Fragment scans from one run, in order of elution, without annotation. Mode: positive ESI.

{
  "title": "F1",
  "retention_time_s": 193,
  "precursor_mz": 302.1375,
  "msms": [[109.105,154],[123.084,148],[125.097,338],[171.100,231],[189.113,187],[208.087,396],[209.048,173],[209.116,389],[217.092,607],[227.059,338],[245.072,291],[249.148,297],[263.080,452],[267.161,1000]]
}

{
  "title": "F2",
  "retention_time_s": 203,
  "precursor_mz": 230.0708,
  "msms": [[105.033,859],[106.035,179],[149.058,380],[149.132,221],[150.065,313],[160.990,445],[172.097,179],[177.125,197],[179.004,197],[195.137,397],[207.053,198],[211.077,227],[213.145,315],[230.070,1000]]
}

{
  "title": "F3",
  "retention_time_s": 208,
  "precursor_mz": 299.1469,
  "msms": [[95.047,387],[157.108,374],[204.064,387],[223.133,536],[229.072,635],[239.125,446],[241.142,432],[247.080,374],[265.143,536],[283.157,946],[284.151,482],[292.143,378],[297.143,446],[299.151,1000]]
}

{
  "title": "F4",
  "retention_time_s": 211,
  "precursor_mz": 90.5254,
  "msms": [[88.022,1000],[88.523,270],[89.021,252]]
}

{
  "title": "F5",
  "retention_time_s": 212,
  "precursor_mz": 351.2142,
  "msms": [[121.103,63],[167.032,64],[199.113,67],[209.153,74],[226.860,78],[235.094,163],[256.079,68],[315.191,76],[315.221,91],[332.221,82],[334.225,67],[349.158,90],[349.194,138],[351.215,1000]]
}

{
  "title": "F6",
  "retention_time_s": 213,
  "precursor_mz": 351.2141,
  "msms": [[109.064,134],[127.060,100],[139.044,106],[217.137,157],[232.131,102],[313.044,112],[315.193,122],[318.137,210],[319.201,105],[332.221,174],[333.135,143],[340.415,102],[349.163,128],[351.215,1000]]
}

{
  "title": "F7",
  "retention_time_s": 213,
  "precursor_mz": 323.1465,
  "msms": [[83.052,111],[123.080,111],[125.093,151],[135.081,114],[149.100,129],[178.131,115],[205.129,202],[265.139,155],[289.180,134],[306.205,286],[307.154,129],[307.202,178],[321.168,281],[323.147,1000]]
}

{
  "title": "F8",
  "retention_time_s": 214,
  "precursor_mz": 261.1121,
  "msms": [[160.992,361],[166.018,237],[171.102,313],[183.133,227],[186.113,330],[189.107,244],[203.106,302],[216.048,247],[218.967,227],[219.112,234],[243.153,282],[251.103,254],[251.903,268],[261.112,1000]]
}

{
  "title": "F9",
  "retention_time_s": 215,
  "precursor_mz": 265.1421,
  "msms": [[99.047,194],[105.072,191],[109.069,197],[119.084,217],[122.035,209],[219.139,325],[220.094,200],[231.137,287],[243.086,214],[244.106,348],[246.098,223],[246.106,244],[249.150,235],[265.139,1000]]
}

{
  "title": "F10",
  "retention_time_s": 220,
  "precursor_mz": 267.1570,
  "msms": [[86.071,197],[97.066,173],[139.044,178],[151.109,189],[193.082,189],[196.038,208],[207.091,170],[209.081,176],[219.132,189],[227.016,173],[231.133,176],[236.095,187],[265.141,197],[267.156,1000]]
}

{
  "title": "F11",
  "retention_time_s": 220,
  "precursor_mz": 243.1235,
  "msms": [[79.055,699],[97.099,741],[100.086,490],[137.100,776],[155.112,518],[173.151,476],[207.140,727],[217.068,503],[223.064,510],[224.146,448],[225.114,706],[225.152,1000],[227.127,461],[243.127,727]]
}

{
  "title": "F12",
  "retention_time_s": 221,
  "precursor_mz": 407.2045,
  "msms": [[107.058,103],[203.128,161],[225.123,92],[233.073,206],[234.104,111],[235.155,108],[237.104,93],[249.107,98],[258.110,96],[312.182,96],[373.230,131],[387.193,121],[405.185,132],[407.203,1000]]
}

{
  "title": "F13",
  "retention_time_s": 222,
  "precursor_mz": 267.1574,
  "msms": [[131.085,213],[137.097,227],[139.105,184],[145.106,213],[151.076,204],[155.052,207],[204.081,193],[209.114,300],[220.093,210],[227.130,224],[249.151,235],[257.100,184],[260.140,184],[267.157,1000]]
}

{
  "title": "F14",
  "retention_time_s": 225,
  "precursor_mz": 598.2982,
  "msms": [[109.052,78],[171.079,78],[173.098,85],[184.073,1000],[185.081,69],[283.173,67],[295.098,77],[307.164,102],[309.168,94],[317.149,102],[337.096,75],[365.142,63],[391.189,115],[598.299,448]]
}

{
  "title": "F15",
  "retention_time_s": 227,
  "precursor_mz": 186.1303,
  "msms": [[97.068,332],[126.982,398],[127.093,381],[127.121,354],[143.995,558],[148.047,409],[163.116,1000],[164.119,569],[167.019,354],[167.105,575],[169.124,337],[181.125,630],[182.129,337],[183.087,337]]
}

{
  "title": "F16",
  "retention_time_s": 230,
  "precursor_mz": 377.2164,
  "msms": [[95.053,350],[135.076,316],[143.068,291],[174.081,321],[192.080,359],[195.032,325],[227.127,696],[228.128,342],[238.115,304],[245.140,958],[264.169,304],[357.190,456],[359.208,1000],[375.180,511]]
}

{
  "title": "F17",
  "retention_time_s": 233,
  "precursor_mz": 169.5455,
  "msms": [[91.054,533],[91.077,99],[102.024,188],[104.933,160],[118.903,91],[140.025,166],[147.974,181],[149.032,138],[151.110,135],[158.036,646],[159.031,108],[160.033,104],[167.045,1000],[168.043,129]]
}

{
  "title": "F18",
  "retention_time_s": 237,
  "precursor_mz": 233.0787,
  "msms": [[87.044,265],[101.061,138],[146.104,141],[149.102,151],[154.117,155],[169.995,170],[171.075,148],[172.095,311],[197.154,155],[203.082,160],[210.092,151],[212.120,146],[214.137,172],[233.079,1000]]
}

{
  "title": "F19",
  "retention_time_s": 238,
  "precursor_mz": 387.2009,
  "msms": [[97.062,287],[143.072,318],[149.097,279],[163.073,357],[199.132,271],[213.116,535],[253.154,279],[271.847,275],[273.114,275],[290.111,302],[296.068,291],[331.230,310],[385.176,473],[387.198,1000]]
}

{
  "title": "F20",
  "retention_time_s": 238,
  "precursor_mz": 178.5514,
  "msms": [[91.055,179],[92.063,234],[106.034,206],[115.026,203],[137.033,210],[147.977,172],[148.086,189],[153.018,179],[158.044,210],[158.072,196],[161.053,223],[163.078,172],[167.043,1000],[176.050,361]]
}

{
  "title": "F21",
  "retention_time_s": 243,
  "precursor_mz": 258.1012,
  "msms": [[99.045,512],[103.074,642],[105.034,797],[109.098,521],[163.077,813],[164.078,740],[185.051,521],[191.060,545],[191.093,512],[200.074,1000],[204.106,618],[229.816,642],[239.126,740],[258.103,918]]
}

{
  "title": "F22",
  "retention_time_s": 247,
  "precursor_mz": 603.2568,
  "msms": [[163.078,65],[175.077,59],[261.111,278],[262.115,45],[323.171,45],[362.168,57],[363.177,94],[364.158,46],[365.137,1000],[365.198,91],[366.143,185],[367.167,99],[382.159,51],[601.209,48]]
}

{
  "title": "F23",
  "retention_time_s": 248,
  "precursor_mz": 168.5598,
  "msms": [[100.876,167],[101.030,124],[105.034,1000],[106.037,219],[109.065,118],[123.043,120],[133.019,391],[139.040,129],[148.045,157],[149.022,152],[157.052,614],[159.044,182],[166.056,554],[167.053,124]]
}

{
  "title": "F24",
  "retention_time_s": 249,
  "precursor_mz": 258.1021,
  "msms": [[105.034,183],[106.037,142],[113.065,56],[160.992,225],[163.073,269],[164.078,272],[179.004,96],[195.063,58],[197.011,116],[197.084,103],[219.032,114],[237.039,62],[240.133,70],[258.101,1000]]
}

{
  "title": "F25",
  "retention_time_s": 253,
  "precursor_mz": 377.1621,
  "msms": [[97.101,25],[105.031,34],[136.065,21],[160.991,86],[178.999,53],[189.043,25],[191.062,37],[197.084,59],[209.066,24],[257.105,39],[258.101,1000],[259.103,44],[262.116,28],[295.084,57]]
}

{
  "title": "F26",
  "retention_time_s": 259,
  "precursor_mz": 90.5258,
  "msms": [[79.019,1000],[85.520,583],[88.022,542],[90.522,635]]
}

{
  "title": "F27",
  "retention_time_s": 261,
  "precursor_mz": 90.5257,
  "msms": [[77.951,121],[79.016,552],[79.102,233],[88.021,1000]]
}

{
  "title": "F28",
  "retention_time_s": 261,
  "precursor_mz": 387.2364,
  "msms": [[97.102,415],[123.080,551],[139.074,458],[183.095,458],[208.054,463],[277.115,366],[286.116,576],[351.206,410],[353.227,375],[367.118,390],[367.216,375],[369.197,380],[371.210,732],[387.236,1000]]
}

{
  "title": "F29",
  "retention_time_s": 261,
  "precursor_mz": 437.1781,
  "msms": [[131.087,197],[164.047,104],[175.112,213],[235.133,174],[236.083,104],[319.168,109],[377.158,551],[379.157,106],[401.215,152],[419.245,114],[435.231,362],[435.273,532],[435.381,107],[437.182,1000]]
}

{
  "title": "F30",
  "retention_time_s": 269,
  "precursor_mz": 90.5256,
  "msms": [[79.018,1000],[79.063,69],[88.023,491]]
}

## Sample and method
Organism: Homo sapiens
MS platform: maXis (Bruker Daltonics maXis series)
Preparation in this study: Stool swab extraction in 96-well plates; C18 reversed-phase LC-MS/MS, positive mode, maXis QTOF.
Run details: material: human stool
Title: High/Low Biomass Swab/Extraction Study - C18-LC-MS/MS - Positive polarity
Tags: HighBiomass, LowBiomass
Repository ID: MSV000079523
